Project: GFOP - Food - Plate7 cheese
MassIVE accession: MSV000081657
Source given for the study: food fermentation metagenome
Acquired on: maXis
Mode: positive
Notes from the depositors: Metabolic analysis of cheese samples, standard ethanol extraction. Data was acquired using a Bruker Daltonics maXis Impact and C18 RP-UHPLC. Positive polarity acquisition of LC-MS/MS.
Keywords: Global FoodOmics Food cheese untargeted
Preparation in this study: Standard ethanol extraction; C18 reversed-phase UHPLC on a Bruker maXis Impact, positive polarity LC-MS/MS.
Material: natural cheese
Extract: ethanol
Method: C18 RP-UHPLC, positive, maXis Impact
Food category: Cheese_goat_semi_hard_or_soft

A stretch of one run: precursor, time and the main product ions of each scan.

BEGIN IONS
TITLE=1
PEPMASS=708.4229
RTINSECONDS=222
213.1214 85
217.1161 30
296.1953 18
298.1732 67
369.2477 18
397.2409 100
398.2454 22
496.3081 100
497.3108 32
708.4219 21
END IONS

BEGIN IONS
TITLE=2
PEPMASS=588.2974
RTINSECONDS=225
166.0845 29
169.1318 84
181.0952 17
197.1263 68
209.0898 23
263.1362 100
264.1393 17
326.1677 64
327.1707 12
588.2969 28
END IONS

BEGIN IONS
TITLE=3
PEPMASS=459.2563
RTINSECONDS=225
86.0958 9
116.0693 12
141.1006 10
155.1159 15
183.1107 14
200.1372 100
201.1400 15
228.1319 26
229.1495 10
263.1364 10
END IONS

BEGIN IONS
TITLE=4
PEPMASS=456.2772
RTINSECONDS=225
86.0961 9
116.0695 12
141.1006 8
155.1163 15
183.1109 13
200.1371 100
201.1400 11
228.1316 28
229.1498 10
341.2148 5
END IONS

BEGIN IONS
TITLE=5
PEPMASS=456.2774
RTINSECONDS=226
86.0960 10
116.0694 13
141.1006 10
155.1162 17
183.1109 13
200.1372 100
201.1402 11
228.1318 26
229.1506 10
341.2148 5
END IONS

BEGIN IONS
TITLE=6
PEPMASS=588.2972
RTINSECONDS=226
166.0844 30
169.1317 89
181.0952 16
197.1263 74
209.0898 24
263.1361 100
264.1396 17
326.1676 61
374.1672 12
588.2968 23
END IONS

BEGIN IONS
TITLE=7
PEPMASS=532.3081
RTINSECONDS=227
116.0695 32
120.0793 43
187.1054 27
219.1467 93
220.1497 15
247.1413 100
248.1442 19
346.2087 30
347.2125 8
417.2459 7
END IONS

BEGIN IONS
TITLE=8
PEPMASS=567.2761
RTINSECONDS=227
70.0656 10
110.0704 19
155.0901 11
159.0893 15
229.1523 100
230.1553 14
266.1218 17
323.1680 20
455.1815 26
472.2092 10
END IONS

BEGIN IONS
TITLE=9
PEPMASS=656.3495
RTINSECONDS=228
136.0740 100
169.1318 21
181.0950 57
275.0997 17
292.1260 74
421.1669 35
446.2701 18
525.3094 19
582.3293 61
583.3333 19
END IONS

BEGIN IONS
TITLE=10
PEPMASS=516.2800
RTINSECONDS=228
86.0962 13
116.0692 19
129.1013 13
169.1319 27
189.0670 15
217.1345 75
245.1295 57
302.1502 100
303.1533 16
373.2235 23
END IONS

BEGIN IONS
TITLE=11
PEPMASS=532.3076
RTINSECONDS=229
116.0693 24
120.0790 20
171.1117 13
217.1311 100
218.1349 20
219.1459 32
245.1252 68
247.1403 34
263.1364 28
360.1881 26
END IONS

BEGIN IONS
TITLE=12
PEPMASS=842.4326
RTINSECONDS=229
230.1113 57
341.2150 16
346.1720 10
369.2102 12
403.1922 15
585.3358 31
586.3354 13
613.3293 48
614.3294 16
842.4328 100
END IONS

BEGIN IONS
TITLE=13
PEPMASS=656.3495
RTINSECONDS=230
136.0742 100
169.1309 23
181.0953 55
197.1267 16
275.0996 17
292.1259 62
421.1670 32
525.3097 18
582.3292 54
583.3323 16
END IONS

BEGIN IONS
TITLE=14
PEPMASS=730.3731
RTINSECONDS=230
131.1161 10
199.1057 15
227.1000 67
242.1470 23
263.1402 18
340.1837 41
341.1863 9
489.2329 100
490.2357 26
730.3753 9
END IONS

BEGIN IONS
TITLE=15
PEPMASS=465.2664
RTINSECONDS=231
86.0959 6
132.1009 3
136.0741 100
137.0774 11
143.1164 3
171.1105 5
193.0953 22
194.0974 3
221.0904 5
295.1613 9
END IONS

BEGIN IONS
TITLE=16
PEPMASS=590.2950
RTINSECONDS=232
116.0692 8
120.0799 9
155.1163 7
203.1190 19
213.1209 100
214.1238 13
217.1308 5
231.1135 14
245.1260 8
360.1869 9
END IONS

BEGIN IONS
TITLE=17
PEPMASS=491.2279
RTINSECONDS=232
70.0658 9
116.0693 13
120.0788 10
206.0975 10
213.1206 100
214.1248 13
247.1086 10
251.1186 17
263.1359 9
403.1736 7
END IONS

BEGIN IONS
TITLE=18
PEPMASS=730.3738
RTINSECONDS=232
199.1036 27
227.0993 73
229.1529 24
242.1488 23
263.1404 20
340.1822 47
376.2194 32
489.2324 100
490.2383 22
728.4211 34
END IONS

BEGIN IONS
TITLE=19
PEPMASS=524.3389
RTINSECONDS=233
116.0692 16
169.1315 100
170.1346 12
185.1628 24
197.1261 82
198.1283 9
213.1571 27
215.1368 8
310.2092 24
312.1886 29
END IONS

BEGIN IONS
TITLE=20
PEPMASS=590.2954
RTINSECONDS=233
116.0695 7
120.0790 9
155.1165 6
203.1192 20
213.1208 100
214.1239 12
217.1308 5
231.1135 15
245.1258 8
360.1872 10
END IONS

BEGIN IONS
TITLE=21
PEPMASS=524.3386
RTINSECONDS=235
116.0693 20
169.1315 100
170.1350 11
185.1624 25
197.1263 82
198.1294 13
213.1575 28
215.1374 10
310.2093 20
312.1881 23
END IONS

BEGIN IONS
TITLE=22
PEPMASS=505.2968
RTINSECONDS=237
70.0651 8
86.0959 5
136.0740 35
137.0775 3
183.1476 5
229.1521 100
230.1554 15
249.1561 14
250.1585 3
263.1361 2
END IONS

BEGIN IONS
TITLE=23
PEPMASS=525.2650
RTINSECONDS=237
70.0653 7
136.0737 33
137.0771 3
166.0840 2
235.1411 14
236.1440 2
263.1356 100
264.1387 18
265.1417 2
426.1971 4
END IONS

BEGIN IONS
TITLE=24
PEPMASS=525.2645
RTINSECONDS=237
70.0652 9
136.0738 39
137.0771 4
166.0842 3
217.1307 2
235.1410 14
236.1443 2
263.1357 100
264.1388 18
426.1979 3
END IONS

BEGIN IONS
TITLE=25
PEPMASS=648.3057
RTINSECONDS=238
147.0743 17
159.0896 36
160.0925 5
191.1154 3
219.1098 3
227.0996 4
244.1259 100
245.1292 13
413.1764 3
430.2036 10
END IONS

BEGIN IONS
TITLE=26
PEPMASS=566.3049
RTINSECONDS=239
70.0650 13
155.0797 15
169.1314 100
170.1328 11
197.1260 24
338.1306 42
409.2038 23
437.1996 24
446.2688 11
525.3085 28
END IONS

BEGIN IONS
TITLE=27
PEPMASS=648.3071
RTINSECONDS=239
120.0788 3
147.0742 18
159.0895 39
160.0925 4
219.1090 3
227.0995 5
244.1260 100
245.1289 12
413.1770 4
430.2038 10
END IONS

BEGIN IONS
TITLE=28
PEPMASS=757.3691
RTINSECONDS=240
136.0736 33
230.1108 56
249.1572 33
277.1510 37
315.1414 100
334.1725 62
414.2090 92
469.2385 28
527.2917 40
757.3707 25
END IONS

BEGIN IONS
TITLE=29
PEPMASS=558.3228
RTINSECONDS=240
70.0653 3
126.0528 3
171.1469 7
195.1099 4
199.1418 5
263.1359 79
264.1387 13
360.1877 100
361.1910 25
362.1936 3
END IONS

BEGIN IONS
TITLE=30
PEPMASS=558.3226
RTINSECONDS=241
70.0655 4
126.0535 5
171.1474 8
195.1108 4
199.1413 4
263.1362 86
264.1391 15
360.1876 100
361.1913 24
362.1941 2
END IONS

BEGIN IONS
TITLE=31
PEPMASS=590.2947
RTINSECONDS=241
116.0695 7
120.0793 8
155.1166 6
203.1193 19
213.1208 100
214.1239 12
217.1313 6
231.1129 14
245.1255 8
360.1875 8
END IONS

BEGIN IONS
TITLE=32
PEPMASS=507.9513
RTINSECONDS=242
86.0962 19
127.0852 67
155.0797 100
159.0897 29
175.1170 30
185.1627 40
213.1568 22
268.1625 21
464.7488 27
465.2494 17
END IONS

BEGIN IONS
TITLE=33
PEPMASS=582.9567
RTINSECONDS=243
70.0656 16
110.0700 28
129.1007 21
169.1315 25
226.1524 24
263.1357 100
264.1410 20
266.1569 17
395.2000 16
580.3033 23
END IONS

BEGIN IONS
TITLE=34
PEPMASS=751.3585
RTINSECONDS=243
197.1263 19
233.1259 25
261.1205 41
263.1358 71
326.1676 50
360.1877 26
461.2344 18
489.2296 93
490.2321 27
751.3582 100
END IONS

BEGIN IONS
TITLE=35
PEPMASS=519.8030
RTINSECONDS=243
86.0955 34
116.0695 51
136.0742 21
155.0794 47
169.1319 25
185.1629 100
213.1576 35
226.1527 25
263.1357 28
410.2494 26
END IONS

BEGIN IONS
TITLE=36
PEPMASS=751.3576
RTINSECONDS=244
166.0844 21
197.1263 23
233.1254 31
261.1200 53
263.1357 86
326.1673 59
360.1873 30
489.2289 95
490.2315 28
751.3571 100
END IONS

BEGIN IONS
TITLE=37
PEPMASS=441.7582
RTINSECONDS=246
70.0638 4
86.0960 10
120.0793 26
136.0739 100
137.0764 7
185.1626 15
213.1573 6
229.1503 5
249.1571 12
283.1397 9
END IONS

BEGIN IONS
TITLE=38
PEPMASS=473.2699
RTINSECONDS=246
70.0649 18
120.0793 13
127.0842 16
155.0793 19
183.1461 12
217.1307 27
229.1517 100
230.1539 15
245.1246 14
364.2153 40
END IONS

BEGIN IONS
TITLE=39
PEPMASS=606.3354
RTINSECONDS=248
86.0960 30
185.1623 100
213.1214 18
213.1570 66
228.1310 18
229.1510 17
399.1615 25
489.2616 15
527.2185 21
604.3230 29
END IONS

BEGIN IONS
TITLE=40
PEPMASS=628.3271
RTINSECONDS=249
136.0738 100
137.0770 9
193.0947 40
221.0891 18
249.1568 59
250.1596 10
277.1512 36
295.1617 15
334.1722 40
469.2389 13
END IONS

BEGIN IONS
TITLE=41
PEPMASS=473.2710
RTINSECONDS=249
86.0952 15
120.0799 30
169.1311 22
183.1457 29
197.1251 15
211.1410 24
217.1301 66
229.1525 100
245.1231 28
263.1357 14
END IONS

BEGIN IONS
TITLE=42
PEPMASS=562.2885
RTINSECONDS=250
70.0653 12
120.0795 26
129.1008 11
217.1309 13
226.1524 24
263.1357 100
264.1388 17
326.1676 13
373.2198 13
536.2807 25
END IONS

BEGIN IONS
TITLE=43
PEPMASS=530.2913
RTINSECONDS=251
70.0654 4
120.0789 6
127.0849 27
155.0795 42
156.0824 4
229.1519 100
230.1549 13
284.1356 6
302.1451 6
376.2189 3
END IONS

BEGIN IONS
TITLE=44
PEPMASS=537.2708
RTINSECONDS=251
70.0651 21
84.0800 22
120.0789 21
129.1004 37
136.0737 32
169.1313 37
211.1407 29
226.1520 34
263.1356 100
389.1797 20
END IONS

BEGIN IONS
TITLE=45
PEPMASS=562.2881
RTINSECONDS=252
70.0652 17
120.0794 32
129.1008 15
217.1312 14
226.1521 30
263.1354 100
264.1388 18
326.1671 15
373.2188 14
536.2798 25
END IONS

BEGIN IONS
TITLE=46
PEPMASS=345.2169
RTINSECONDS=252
70.0656 15
110.0700 100
116.0693 10
138.0641 8
166.0587 8
178.1317 45
223.1519 86
229.1525 13
251.1470 59
252.1511 9
END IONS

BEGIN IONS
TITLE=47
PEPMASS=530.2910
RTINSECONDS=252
70.0649 6
120.0785 15
127.0851 33
155.0795 57
156.0824 5
159.0902 7
229.1520 100
230.1562 13
284.1356 8
302.1458 7
END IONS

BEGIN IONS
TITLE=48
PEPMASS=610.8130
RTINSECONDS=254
70.0652 13
129.1004 11
166.0838 11
217.1306 66
226.1519 37
245.1255 25
263.1353 100
264.1386 18
326.1665 17
389.2137 20
END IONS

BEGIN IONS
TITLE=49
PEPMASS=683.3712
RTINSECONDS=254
127.0849 37
155.0791 100
240.1671 35
268.1616 62
339.2345 26
367.2292 25
399.1617 18
489.2610 15
527.2186 15
683.3716 15
END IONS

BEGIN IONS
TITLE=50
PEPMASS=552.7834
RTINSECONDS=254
136.0742 31
183.1463 12
213.0834 16
217.1302 18
230.1106 100
231.1132 12
235.1410 17
245.1258 14
346.1720 12
403.1922 16
END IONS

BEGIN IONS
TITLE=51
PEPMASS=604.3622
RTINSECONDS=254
136.0738 26
183.1460 7
185.1625 27
213.1214 13
213.1575 25
229.1516 100
230.1553 16
261.1203 6
263.1331 5
392.2129 18
END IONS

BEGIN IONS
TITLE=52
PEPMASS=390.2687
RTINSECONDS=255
86.0956 14
120.0794 100
121.0826 6
129.1001 10
136.0730 4
226.1532 8
229.1524 4
233.1615 29
279.1663 10
339.2313 6
END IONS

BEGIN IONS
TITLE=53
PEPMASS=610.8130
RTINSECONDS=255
70.0652 16
129.1004 14
166.0839 12
217.1304 71
226.1520 41
245.1250 26
263.1353 100
264.1382 16
326.1667 18
389.2135 22
END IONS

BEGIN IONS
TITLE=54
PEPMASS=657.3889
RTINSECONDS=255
171.1468 6
197.1257 4
199.1414 12
263.1355 34
264.1386 6
298.2079 3
360.1872 100
361.1901 24
362.1930 3
459.2546 5
END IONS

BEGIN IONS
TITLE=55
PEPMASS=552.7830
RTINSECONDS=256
136.0737 29
183.1463 18
213.0842 15
217.1300 20
230.1102 100
231.1139 12
235.1400 17
245.1249 13
346.1718 11
403.1925 14
END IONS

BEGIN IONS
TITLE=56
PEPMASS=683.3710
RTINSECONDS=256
127.0848 5
155.0792 14
213.1214 5
263.1356 10
268.1615 6
532.3037 7
533.3081 13
679.3694 9
680.3734 100
681.3772 30
END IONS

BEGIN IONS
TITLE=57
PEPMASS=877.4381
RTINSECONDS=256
101.0693 12
227.0995 37
233.1615 13
261.1558 13
340.1827 29
389.2133 29
489.2317 100
490.2344 26
728.3892 14
877.4363 24
END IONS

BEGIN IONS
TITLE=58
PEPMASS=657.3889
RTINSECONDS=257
171.1469 7
195.1100 3
197.1260 4
199.1413 14
263.1353 41
264.1385 7
298.2082 3
360.1872 100
361.1901 24
459.2543 5
END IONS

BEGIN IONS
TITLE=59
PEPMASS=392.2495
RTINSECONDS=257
86.0958 15
103.0535 2
120.0791 100
121.0827 9
132.1005 2
233.1615 24
234.1655 4
245.1824 7
261.1557 2
END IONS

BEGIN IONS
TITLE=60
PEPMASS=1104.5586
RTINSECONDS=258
230.1100 47
440.2449 14
497.2651 23
598.3116 21
613.3270 29
842.4290 45
843.4339 21
875.4545 35
876.4581 16
1104.5583 100
END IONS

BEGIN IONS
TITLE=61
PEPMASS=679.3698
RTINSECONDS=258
229.0886 3
229.1508 2
263.1344 1
342.1725 2
382.1680 2
435.2523 1
532.3050 17
533.3060 6
534.3122 1
679.3702 100
END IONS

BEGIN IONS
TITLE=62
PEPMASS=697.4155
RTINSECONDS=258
225.0951 13
226.0795 13
229.1517 33
243.1055 83
311.1674 21
338.1779 21
339.1635 21
356.1882 100
357.1912 20
469.2711 40
END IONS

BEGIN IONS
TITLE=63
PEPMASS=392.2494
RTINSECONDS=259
86.0962 17
103.0535 3
120.0792 100
121.0821 10
132.0992 2
136.0746 5
233.1613 19
234.1627 2
245.1824 6
249.1553 2
END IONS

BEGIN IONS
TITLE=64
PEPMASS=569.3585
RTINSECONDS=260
86.0956 5
155.1155 7
183.1104 7
200.1365 100
201.1394 11
228.1310 59
229.1512 86
230.1541 11
341.2133 16
342.2314 11
END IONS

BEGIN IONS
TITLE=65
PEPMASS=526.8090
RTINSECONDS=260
70.0650 11
86.0957 11
155.0789 11
169.1316 9
229.1514 100
230.1540 15
240.1561 8
313.6874 11
410.2477 9
441.7574 8
END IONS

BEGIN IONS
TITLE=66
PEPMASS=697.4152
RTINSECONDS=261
226.0787 22
229.1512 100
243.1053 73
244.0900 64
311.1665 28
339.1634 26
356.1883 98
357.1740 76
469.2690 32
470.2588 26
END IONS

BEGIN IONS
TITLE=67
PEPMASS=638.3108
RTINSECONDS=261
186.0847 73
217.1298 42
227.0995 100
229.1515 64
245.1248 49
299.1676 54
326.1665 45
374.1657 85
491.2433 40
638.3102 62
END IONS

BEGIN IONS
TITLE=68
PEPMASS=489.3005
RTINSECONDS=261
86.0956 51
116.0691 49
120.0781 81
199.1783 29
217.1337 28
229.1518 100
230.1555 20
233.1618 59
261.1577 32
263.1347 93
END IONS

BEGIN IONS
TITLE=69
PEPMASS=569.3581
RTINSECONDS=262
86.0957 5
155.1157 7
183.1101 8
200.1363 100
201.1393 11
228.1305 50
229.1508 76
230.1540 10
341.2132 13
342.2309 8
END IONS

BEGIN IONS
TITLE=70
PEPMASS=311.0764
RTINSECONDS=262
92.0484 19
108.0427 35
154.0585 13
155.0661 8
156.0090 40
156.0742 100
173.0556 7
218.0186 8
245.0997 13
311.0755 20
END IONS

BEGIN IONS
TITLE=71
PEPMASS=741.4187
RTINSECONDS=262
185.1619 18
213.1565 29
228.1314 10
302.1453 100
303.1475 17
326.2391 11
382.1343 7
416.1876 14
440.2807 15
741.4176 9
END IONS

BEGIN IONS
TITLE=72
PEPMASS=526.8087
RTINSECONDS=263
70.0653 4
86.0959 8
157.1310 32
183.1455 3
185.1255 28
186.1281 3
211.1413 3
229.1512 100
230.1540 14
342.2334 7
END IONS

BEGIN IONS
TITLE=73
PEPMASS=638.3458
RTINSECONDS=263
70.0651 4
136.0734 26
185.1620 21
213.1565 21
233.1247 5
261.1193 6
263.1350 100
264.1380 17
426.1963 22
427.1998 6
END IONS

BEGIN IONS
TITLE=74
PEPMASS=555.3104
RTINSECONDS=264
86.0953 30
120.0788 67
182.0785 17
199.1779 13
227.1723 9
233.1614 100
234.1645 19
261.1557 62
262.1592 11
295.1612 32
END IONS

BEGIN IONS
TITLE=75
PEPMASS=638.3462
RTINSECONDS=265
136.0735 27
185.1620 23
213.1565 21
229.1512 4
233.1249 5
261.1193 6
263.1351 100
264.1382 17
426.1964 19
427.1999 5
END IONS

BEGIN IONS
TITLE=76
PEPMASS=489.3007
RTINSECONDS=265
70.0653 13
120.0789 44
183.1465 100
184.1496 12
211.1411 46
217.1304 55
245.1248 51
245.1827 21
342.2336 45
489.2999 20
END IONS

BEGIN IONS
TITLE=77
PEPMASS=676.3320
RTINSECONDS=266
120.0789 10
166.0841 10
217.1300 12
226.1517 22
245.1257 9
263.1351 100
264.1379 18
326.1664 9
376.1640 16
389.2133 10
END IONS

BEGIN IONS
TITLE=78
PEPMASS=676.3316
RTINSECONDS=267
104.0512 9
120.0788 11
201.1027 8
217.1305 11
226.1509 22
245.1255 8
263.1350 100
264.1388 18
376.1635 15
389.2134 9
END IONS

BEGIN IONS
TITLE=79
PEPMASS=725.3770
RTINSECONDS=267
136.0736 10
173.1257 17
201.1203 59
263.1351 100
264.1381 17
300.1874 59
301.1904 11
426.1966 26
427.1993 7
463.2483 11
END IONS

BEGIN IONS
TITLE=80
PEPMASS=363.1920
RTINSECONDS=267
70.0644 12
86.0961 11
120.0790 32
136.0731 45
166.0840 5
173.1261 100
174.1285 8
201.1203 52
263.1332 15
300.1880 6
END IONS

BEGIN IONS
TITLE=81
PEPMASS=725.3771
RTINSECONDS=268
136.0740 10
173.1259 20
201.1205 66
202.1234 7
263.1350 100
264.1385 17
300.1873 53
301.1904 9
426.1956 21
463.2482 8
END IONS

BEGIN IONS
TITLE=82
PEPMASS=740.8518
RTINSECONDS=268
185.0893 13
217.1306 26
226.1514 18
233.0921 22
245.1248 16
261.0864 9
263.1353 100
264.1375 17
610.8119 9
714.3721 13
END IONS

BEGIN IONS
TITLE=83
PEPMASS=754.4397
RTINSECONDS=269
169.1312 63
197.1261 56
229.1513 70
230.1098 52
258.1042 49
360.1870 100
624.8677 62
625.3696 40
744.4111 43
744.9113 34
END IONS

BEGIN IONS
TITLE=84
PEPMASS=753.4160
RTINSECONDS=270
169.1309 95
197.1256 73
229.1514 100
230.1100 69
258.1048 67
360.1865 65
624.8684 70
625.3693 53
744.4117 48
753.4149 54
END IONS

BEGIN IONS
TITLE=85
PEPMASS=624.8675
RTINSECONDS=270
169.1311 20
197.1254 13
229.1510 10
475.9892 2
477.9845 4
539.9988 10
558.0081 3
622.0206 100
623.0231 17
624.8677 6
END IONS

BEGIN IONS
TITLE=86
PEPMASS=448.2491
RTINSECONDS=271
70.0647 25
120.0785 25
127.0857 53
155.0795 100
159.0902 29
183.1470 35
188.0688 35
211.1422 28
268.1609 35
302.1442 61
END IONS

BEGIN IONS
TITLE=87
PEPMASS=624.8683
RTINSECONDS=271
169.1308 17
170.1342 2
197.1255 9
229.1510 7
477.9827 4
539.9988 10
558.0086 3
622.0206 100
623.0233 17
624.8681 4
END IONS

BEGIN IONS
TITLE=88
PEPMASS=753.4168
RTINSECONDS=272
169.1309 84
197.1263 69
229.1513 100
230.1100 69
258.1035 47
360.1856 100
459.2525 46
624.8691 68
625.3708 37
753.4160 36
END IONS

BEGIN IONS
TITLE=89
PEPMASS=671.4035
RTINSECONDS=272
214.1150 4
217.1302 7
245.1238 10
263.1359 8
279.1669 7
360.1888 8
376.2183 17
377.2208 5
473.2691 100
474.2731 32
END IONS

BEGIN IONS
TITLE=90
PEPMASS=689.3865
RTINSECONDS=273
169.1311 52
197.1242 21
199.1045 25
209.0874 23
227.0995 19
229.1510 100
280.1606 22
338.1306 28
409.2002 21
689.3895 22
END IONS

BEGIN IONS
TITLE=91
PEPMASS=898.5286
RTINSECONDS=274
342.1746 6
455.2585 8
504.2758 4
601.3260 100
602.3289 32
603.3343 7
698.3764 4
700.3925 10
701.3932 4
898.5266 18
END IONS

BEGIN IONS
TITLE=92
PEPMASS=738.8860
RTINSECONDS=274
213.1206 24
213.1565 44
229.1509 22
263.1352 53
312.2242 27
351.1989 51
362.2024 37
379.1919 28
439.2855 100
440.2903 26
END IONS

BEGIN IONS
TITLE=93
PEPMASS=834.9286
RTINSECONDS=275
136.0706 74
169.1273 24
181.0905 46
197.1213 22
229.1460 68
292.1185 100
421.1567 61
624.8546 33
625.3557 21
834.9287 68
END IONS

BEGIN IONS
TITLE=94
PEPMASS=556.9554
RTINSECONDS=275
70.0634 11
86.0932 10
136.0704 100
137.0742 11
169.1272 31
181.0900 43
197.1211 18
229.1466 89
292.1173 41
421.1571 19
END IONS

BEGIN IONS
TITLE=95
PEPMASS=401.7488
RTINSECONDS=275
110.0672 42
166.0559 31
223.1477 39
229.1454 41
234.1140 24
251.1418 100
252.1444 17
261.1237 17
364.2206 59
376.1839 33
END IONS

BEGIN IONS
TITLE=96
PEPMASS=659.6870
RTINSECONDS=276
129.0949 30
171.1394 80
199.1325 100
226.1426 56
245.1142 20
325.2041 21
342.1623 21
455.2391 22
471.3028 67
583.2912 43
END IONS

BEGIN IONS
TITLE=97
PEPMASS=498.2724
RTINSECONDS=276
116.0638 58
120.0739 56
171.1394 100
199.1326 85
226.1059 58
229.1404 48
245.1141 50
340.1427 51
342.1620 82
455.2390 61
END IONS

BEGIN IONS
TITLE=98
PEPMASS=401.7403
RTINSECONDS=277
70.0618 24
110.0649 28
166.0523 46
223.1432 29
229.1415 47
234.1094 28
251.1357 100
252.1375 18
364.2157 32
376.1775 23
END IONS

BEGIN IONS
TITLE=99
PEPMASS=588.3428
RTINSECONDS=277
120.0738 23
183.1390 48
211.1319 51
217.1212 67
245.1144 100
324.2100 27
358.1926 52
441.2822 25
471.2696 27
588.3419 52
END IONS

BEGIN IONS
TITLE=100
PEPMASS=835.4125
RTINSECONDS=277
136.0677 56
197.1171 32
213.1107 49
229.1414 100
245.1154 32
292.1117 56
421.1468 36
536.3121 70
624.8410 32
835.4121 44
END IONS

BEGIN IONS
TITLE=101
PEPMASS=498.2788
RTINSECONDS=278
116.0656 78
120.0755 58
171.1420 94
199.1356 86
217.1242 49
226.1086 35
227.0928 40
245.1178 56
342.1667 100
455.2465 61
END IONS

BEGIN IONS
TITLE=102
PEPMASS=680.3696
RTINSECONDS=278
86.0933 12
226.0727 6
229.1448 100
230.1477 13
311.1584 36
312.1612 6
339.1521 38
340.1549 7
424.2382 7
452.2313 10
END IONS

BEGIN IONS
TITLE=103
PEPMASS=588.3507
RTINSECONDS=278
120.0750 25
183.1413 60
211.1351 63
217.1239 65
245.1176 100
324.2147 26
358.1975 51
441.2892 25
471.2771 25
588.3509 46
END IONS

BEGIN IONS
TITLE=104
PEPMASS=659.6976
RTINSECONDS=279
171.1416 19
199.1356 26
245.1031 100
298.1644 18
342.1663 16
397.2272 23
455.2460 19
471.3096 15
496.2925 23
583.3011 27
END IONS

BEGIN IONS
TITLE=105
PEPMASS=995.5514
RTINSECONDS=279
455.2465 15
583.2989 26
601.3090 24
698.3575 100
699.3609 42
700.3631 10
752.4385 15
880.4918 23
881.4949 12
995.5500 55
END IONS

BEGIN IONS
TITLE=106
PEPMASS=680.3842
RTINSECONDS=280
86.0950 15
226.0777 6
229.1496 100
230.1523 13
311.1649 35
312.1681 6
339.1593 33
340.1624 7
342.2287 5
452.2410 8
END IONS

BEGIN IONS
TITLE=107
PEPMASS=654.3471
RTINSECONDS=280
120.0781 54
199.1395 16
217.1288 20
219.1444 91
227.0984 16
247.1384 100
248.1416 16
346.2048 36
446.2303 16
647.3376 35
END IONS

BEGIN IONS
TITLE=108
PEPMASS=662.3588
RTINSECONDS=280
199.1417 11
245.1084 100
246.1106 13
298.1708 27
342.1722 17
397.2379 25
455.2563 20
496.3020 31
583.3104 24
622.0143 13
END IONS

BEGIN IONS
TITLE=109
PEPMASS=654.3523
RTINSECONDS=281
120.0791 50
199.1411 61
217.1300 23
219.1460 100
229.1507 83
247.1408 90
312.2240 40
346.2072 31
647.3431 37
651.8591 18
END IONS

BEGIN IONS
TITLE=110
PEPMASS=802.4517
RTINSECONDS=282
119.0800 24
197.1267 38
226.1512 29
230.1099 100
296.1923 60
331.1562 51
395.2592 26
455.2608 21
471.3235 48
583.3179 35
END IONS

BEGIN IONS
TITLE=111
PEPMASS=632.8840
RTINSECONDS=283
86.0948 24
183.1468 67
185.1623 100
211.1413 39
213.1565 41
263.1338 29
342.2344 62
404.7195 30
461.2637 23
510.7951 23
END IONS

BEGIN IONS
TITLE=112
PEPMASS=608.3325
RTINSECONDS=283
116.0691 59
197.1257 35
199.1048 44
226.1145 41
227.0996 51
298.1720 75
342.1766 52
397.2399 88
455.2589 38
496.3066 100
END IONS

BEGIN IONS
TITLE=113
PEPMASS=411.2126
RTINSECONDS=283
169.1302 22
325.1686 42
325.6682 21
373.6938 64
374.1971 36
381.7112 100
382.2123 42
382.7053 26
387.6953 20
396.6962 24
END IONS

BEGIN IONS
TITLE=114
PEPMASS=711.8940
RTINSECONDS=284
229.1512 100
256.1614 92
270.1777 25
341.2508 58
342.2340 38
369.2455 87
383.2580 46
454.3345 24
482.3276 46
583.3203 24
END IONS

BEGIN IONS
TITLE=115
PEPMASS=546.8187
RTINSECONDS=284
116.0688 58
169.1315 54
197.1252 93
226.1153 36
227.0997 39
296.1930 100
342.1770 57
395.2600 68
455.2598 36
492.3126 37
END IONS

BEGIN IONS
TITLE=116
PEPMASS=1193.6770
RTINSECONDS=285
397.2391 16
455.2609 6
496.3063 24
583.3159 14
698.3777 100
699.3809 37
700.3839 9
797.4445 7
1078.6116 8
1193.6770 59
END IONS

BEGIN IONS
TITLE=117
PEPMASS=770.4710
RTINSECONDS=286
199.1413 8
245.1250 4
342.1763 4
360.1868 3
376.2180 12
473.2696 100
474.2730 29
475.2754 5
572.3361 5
770.4702 7
END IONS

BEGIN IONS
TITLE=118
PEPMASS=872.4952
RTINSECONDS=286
226.1524 38
342.1772 43
471.3227 83
541.2912 71
549.3153 50
583.3163 68
836.4756 42
840.4699 69
840.9702 63
872.4961 100
END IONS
